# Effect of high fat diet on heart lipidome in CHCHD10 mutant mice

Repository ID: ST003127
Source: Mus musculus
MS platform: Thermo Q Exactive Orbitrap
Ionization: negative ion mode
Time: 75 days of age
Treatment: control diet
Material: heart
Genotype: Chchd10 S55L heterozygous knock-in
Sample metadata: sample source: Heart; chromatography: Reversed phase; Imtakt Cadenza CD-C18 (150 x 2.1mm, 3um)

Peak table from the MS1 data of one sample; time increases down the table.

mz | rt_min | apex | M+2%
231.932 | 0.10 | 4.0e5 | -
482.790 | 0.10 | 3.5e5 | -
390.871 | 0.10 | 1.6e5 | -
349.868 | 0.10 | 1.2e5 | -
352.853 | 0.10 | 6.0e4 | -
475.809 | 0.10 | 5.4e4 | -
232.932 | 0.10 | 5.4e4 | -
494.790 | 0.16 | 6.4e4 | -
305.082 | 0.16 | 5.8e4 | -
249.978 | 0.20 | 1.6e5 | -
235.926 | 0.20 | 1.5e5 | -
239.950 | 0.20 | 5.4e4 | -
232.764 | 0.27 | 1.4e5 | -
234.762 | 0.27 | 1.0e5 | -
230.767 | 0.27 | 8.3e4 | -
353.849 | 0.29 | 7.6e4 | 39
207.919 | 0.29 | 6.8e4 | -
554.720 | 0.29 | 5.9e4 | 68
224.909 | 0.31 | 1.6e5 | -
307.856 | 0.31 | 1.3e5 | -
482.790 | 0.31 | 7.6e4 | -
466.817 | 0.33 | 1.2e5 | -
297.828 | 0.33 | 4.2e4 | -
336.859 | 0.35 | 2.8e5 | -
476.777 | 0.35 | 6.2e4 | 47
324.847 | 0.35 | 5.3e4 | -
453.787 | 0.35 | 4.3e4 | 54
241.899 | 0.37 | 1.2e5 | -
326.830 | 0.37 | 6.9e4 | 37
216.877 | 0.39 | 4.3e4 | -
508.805 | 0.39 | 4.2e4 | -
214.880 | 0.43 | 1.3e5 | -
472.834 | 0.43 | 4.7e4 | -
304.915 | 1.61 | 8.8e4 | -
727.982 | 1.78 | 7.8e4 | -
712.011 | 1.78 | 5.8e4 | -
658.986 | 1.78 | 5.2e4 | -
628.057 | 1.80 | 3.0e5 | -
687.052 | 1.80 | 2.1e5 | -
718.989 | 1.80 | 1.3e5 | 27
703.017 | 1.80 | 1.2e5 | -
706.000 | 1.80 | 9.0e4 | -
690.028 | 1.80 | 8.8e4 | -
709.034 | 1.80 | 7.1e4 | -
587.031 | 1.80 | 6.4e4 | -
580.048 | 1.80 | 6.1e4 | -
696.046 | 1.80 | 5.5e4 | -
659.992 | 1.80 | 4.6e4 | -
806.134 | 1.80 | 4.5e4 | -
325.185 | 1.82 | 1.9e5 | -
311.169 | 1.82 | 1.7e5 | -
339.200 | 1.82 | 1.2e5 | -
297.153 | 1.82 | 7.7e4 | -
629.135 | 1.82 | 6.4e4 | -
536.069 | 1.82 | 5.9e4 | -
485.102 | 1.84 | 5.2e5 | 18
784.151 | 1.84 | 4.6e5 | -
600.112 | 1.84 | 4.3e5 | -
540.054 | 1.84 | 4.3e5 | -
533.106 | 1.84 | 3.8e5 | -
662.103 | 1.84 | 3.3e5 | -
336.016 | 1.84 | 2.7e5 | -
239.034 | 1.84 | 2.6e5 | -
613.140 | 1.84 | 2.5e5 | -
231.932 | 1.84 | 2.4e5 | -
303.033 | 1.84 | 2.3e5 | -
728.153 | 1.84 | 2.3e5 | -
560.081 | 1.84 | 2.2e5 | -
686.142 | 1.84 | 2.1e5 | -
553.129 | 1.84 | 1.8e5 | -
542.070 | 1.84 | 1.5e5 | -
711.221 | 1.84 | 1.3e5 | -
445.053 | 1.84 | 1.1e5 | -
332.031 | 1.84 | 1.1e5 | -
258.038 | 1.84 | 1.0e5 | -
290.172 | 1.84 | 1.0e5 | -
574.060 | 1.84 | 9.3e4 | -
432.017 | 1.84 | 8.2e4 | -
428.027 | 1.84 | 7.4e4 | -
827.268 | 1.84 | 7.1e4 | -
618.086 | 1.84 | 7.0e4 | -
248.922 | 1.84 | 6.6e4 | -
560.140 | 1.84 | 6.6e4 | -
343.091 | 1.84 | 5.2e4 | -
300.040 | 1.86 | 5.2e5 | -
323.029 | 1.86 | 5.1e5 | -
337.078 | 1.86 | 4.8e5 | -
330.047 | 1.86 | 2.8e5 | -
324.094 | 1.86 | 2.2e5 | -
302.055 | 1.86 | 2.2e5 | -
308.099 | 1.86 | 1.8e5 | -
253.050 | 1.86 | 1.8e5 | -
236.024 | 1.86 | 1.7e5 | -
437.009 | 1.86 | 1.6e5 | -
604.143 | 1.86 | 1.5e5 | -
325.107 | 1.86 | 1.3e5 | -
665.216 | 1.86 | 1.3e5 | -
254.034 | 1.86 | 1.2e5 | -
305.064 | 1.86 | 1.1e5 | -
289.033 | 1.86 | 1.0e5 | -
274.177 | 1.86 | 9.9e4 | -
272.054 | 1.86 | 9.2e4 | -
322.045 | 1.86 | 9.0e4 | -
230.151 | 1.86 | 8.9e4 | -
243.028 | 1.86 | 8.8e4 | -
220.028 | 1.86 | 8.0e4 | -
313.044 | 1.86 | 7.2e4 | -
271.046 | 1.86 | 5.8e4 | -
549.168 | 1.88 | 4.1e5 | -
414.043 | 1.88 | 3.9e5 | -
229.012 | 1.88 | 2.4e5 | -
259.022 | 1.88 | 1.3e5 | -
313.031 | 1.88 | 1.2e5 | -
503.162 | 1.88 | 1.1e5 | -
225.099 | 1.88 | 9.5e4 | -
384.033 | 1.88 | 4.5e4 | -
430.017 | 1.90 | 2.8e5 | -
452.984 | 1.90 | 2.7e5 | -
258.062 | 1.90 | 1.7e5 | -
386.063 | 1.90 | 1.1e5 | -
307.115 | 1.90 | 8.1e4 | -
498.005 | 1.90 | 7.9e4 | -
644.031 | 1.90 | 7.9e4 | -
400.007 | 1.90 | 6.0e4 | -
214.049 | 1.92 | 5.0e5 | -
228.052 | 1.92 | 4.6e5 | -
264.934 | 1.92 | 2.3e5 | -
442.955 | 1.92 | 2.1e5 | -
280.908 | 1.92 | 2.1e5 | -
419.988 | 1.92 | 2.0e5 | -
292.072 | 1.92 | 1.9e5 | -
404.015 | 1.92 | 1.8e5 | -
270.880 | 1.92 | 1.7e5 | -
348.896 | 1.92 | 1.6e5 | -
364.870 | 1.92 | 1.5e5 | -
401.991 | 1.92 | 1.5e5 | -
468.957 | 1.92 | 1.4e5 | -
387.115 | 1.92 | 1.4e5 | -
254.906 | 1.92 | 1.3e5 | -
539.139 | 1.92 | 1.2e5 | -
404.999 | 1.92 | 1.1e5 | -
412.020 | 1.92 | 1.0e5 | -
370.089 | 1.92 | 8.7e4 | -
624.051 | 1.92 | 5.3e4 | -
298.114 | 1.94 | 5.3e5 | -
377.086 | 1.94 | 4.7e5 | -
251.032 | 1.94 | 4.3e5 | -
229.023 | 1.94 | 3.7e5 | -
313.113 | 1.94 | 3.2e5 | -
272.088 | 1.94 | 2.8e5 | -
349.889 | 1.94 | 2.5e5 | -
352.122 | 1.94 | 2.5e5 | -
256.046 | 1.94 | 2.4e5 | -
257.934 | 1.94 | 2.0e5 | -
217.035 | 1.94 | 2.0e5 | -
284.042 | 1.94 | 1.6e5 | -
333.915 | 1.94 | 1.6e5 | -
458.929 | 1.94 | 1.6e5 | -
402.895 | 1.94 | 1.5e5 | -
383.115 | 1.94 | 1.4e5 | -
206.103 | 1.94 | 1.3e5 | -
341.109 | 1.94 | 1.2e5 | -
230.039 | 1.94 | 1.2e5 | -
286.060 | 1.94 | 1.2e5 | -
349.999 | 1.94 | 1.2e5 | -
282.011 | 1.94 | 1.0e5 | -
288.120 | 1.94 | 1.0e5 | -
420.973 | 1.94 | 9.6e4 | -
204.004 | 1.94 | 9.5e4 | -
339.968 | 1.94 | 8.4e4 | -
377.019 | 1.94 | 7.2e4 | -
370.940 | 1.94 | 6.8e4 | -
382.101 | 1.94 | 6.3e4 | -
269.055 | 1.96 | 4.4e5 | -
494.037 | 1.96 | 4.0e5 | -
381.110 | 1.96 | 3.8e5 | -
418.869 | 1.96 | 3.7e5 | -
281.021 | 1.96 | 3.6e5 | -
399.100 | 1.96 | 3.5e5 | -
325.125 | 1.96 | 3.4e5 | -
323.089 | 1.96 | 3.4e5 | -
359.918 | 1.96 | 3.4e5 | -
453.073 | 1.96 | 3.3e5 | -
404.930 | 1.96 | 3.3e5 | -
203.995 | 1.96 | 2.9e5 | -
420.867 | 1.96 | 2.9e5 | -
251.989 | 1.96 | 2.9e5 | -
218.994 | 1.96 | 2.9e5 | -
428.898 | 1.96 | 2.8e5 | -
366.965 | 1.96 | 2.8e5 | -
388.957 | 1.96 | 2.8e5 | -
350.991 | 1.96 | 2.7e5 | -
222.098 | 1.96 | 2.6e5 | -
233.078 | 1.96 | 2.6e5 | -
241.960 | 1.96 | 2.6e5 | -
267.006 | 1.96 | 2.5e5 | -
436.840 | 1.96 | 2.4e5 | -
219.978 | 1.96 | 2.3e5 | -
583.837 | 1.96 | 2.2e5 | -
420.905 | 1.96 | 2.2e5 | -
